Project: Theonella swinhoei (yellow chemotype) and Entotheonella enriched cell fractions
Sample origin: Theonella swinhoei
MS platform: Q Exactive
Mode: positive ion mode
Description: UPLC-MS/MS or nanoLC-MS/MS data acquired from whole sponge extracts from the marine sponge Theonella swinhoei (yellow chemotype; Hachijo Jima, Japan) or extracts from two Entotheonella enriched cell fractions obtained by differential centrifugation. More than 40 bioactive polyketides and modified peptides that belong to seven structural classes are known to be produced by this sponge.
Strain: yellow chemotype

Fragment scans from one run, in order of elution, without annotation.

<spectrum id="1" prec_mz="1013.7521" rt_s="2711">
<mz>149.023 259.169 312.326 393.297 401.124 416.147 417.150 418.146 429.233 457.263</mz>
<RelativeIntensity>6 6 9 16 15 100 27 10 21 8</RelativeIntensity>
</spectrum>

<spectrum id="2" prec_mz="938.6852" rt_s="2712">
<mz>133.086 149.023 171.138 175.133 199.169 221.961 227.200 255.232 307.262 312.326</mz>
<RelativeIntensity>37 44 28 24 59 22 100 28 27 24</RelativeIntensity>
</spectrum>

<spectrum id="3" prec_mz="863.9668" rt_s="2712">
<mz>227.200 233.175 299.062 307.263 309.278 312.326 355.070 391.335 409.345 454.425</mz>
<RelativeIntensity>20 19 14 33 100 13 13 13 14 32</RelativeIntensity>
</spectrum>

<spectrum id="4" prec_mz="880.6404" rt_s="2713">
<mz>133.086 149.023 157.122 175.133 227.201 233.175 266.958 299.061 307.263 312.326</mz>
<RelativeIntensity>82 90 52 100 98 35 56 28 74 43</RelativeIntensity>
</spectrum>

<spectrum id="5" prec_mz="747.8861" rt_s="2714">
<mz>157.122 175.133 184.074 227.200 228.204 233.175 241.180 307.263 312.326 313.329</mz>
<RelativeIntensity>19 49 13 100 13 22 17 13 46 12</RelativeIntensity>
</spectrum>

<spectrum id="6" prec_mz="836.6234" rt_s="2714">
<mz>175.133 227.200 299.062 307.263 355.069 359.028 391.336 392.339 409.346 410.350</mz>
<RelativeIntensity>42 100 26 36 26 24 54 24 65 29</RelativeIntensity>
</spectrum>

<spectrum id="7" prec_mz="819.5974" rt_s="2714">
<mz>175.133 227.200 285.009 299.062 307.263 355.070 359.028 427.246 429.262 817.544</mz>
<RelativeIntensity>70 44 46 66 50 59 67 61 100 77</RelativeIntensity>
</spectrum>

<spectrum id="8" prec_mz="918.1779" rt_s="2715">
<mz>133.086 149.023 175.133 227.200 259.169 260.172 307.263 457.287 513.350 916.639</mz>
<RelativeIntensity>35 29 31 26 100 52 31 92 23 24</RelativeIntensity>
</spectrum>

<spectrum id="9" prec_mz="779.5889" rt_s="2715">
<mz>57.071 59.050 71.086 129.055 149.023 199.169 227.200 228.204 255.232</mz>
<RelativeIntensity>4 21 4 6 6 20 100 14 20</RelativeIntensity>
</spectrum>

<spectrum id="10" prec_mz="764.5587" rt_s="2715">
<mz>113.060 115.076 117.091 133.086 149.023 157.122 175.133 227.200 312.326 393.297</mz>
<RelativeIntensity>28 75 88 18 100 22 31 84 17 18</RelativeIntensity>
</spectrum>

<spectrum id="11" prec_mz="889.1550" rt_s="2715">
<mz>133.086 149.024 157.122 175.133 227.201 233.175 299.061 307.263 312.326 359.028</mz>
<RelativeIntensity>61 64 46 100 51 35 33 59 47 28</RelativeIntensity>
</spectrum>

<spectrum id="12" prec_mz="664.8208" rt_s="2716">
<mz>149.024 157.122 175.133 225.043 227.200 228.204 233.174 285.009 312.325 359.028</mz>
<RelativeIntensity>11 14 30 10 100 12 12 10 10 47</RelativeIntensity>
</spectrum>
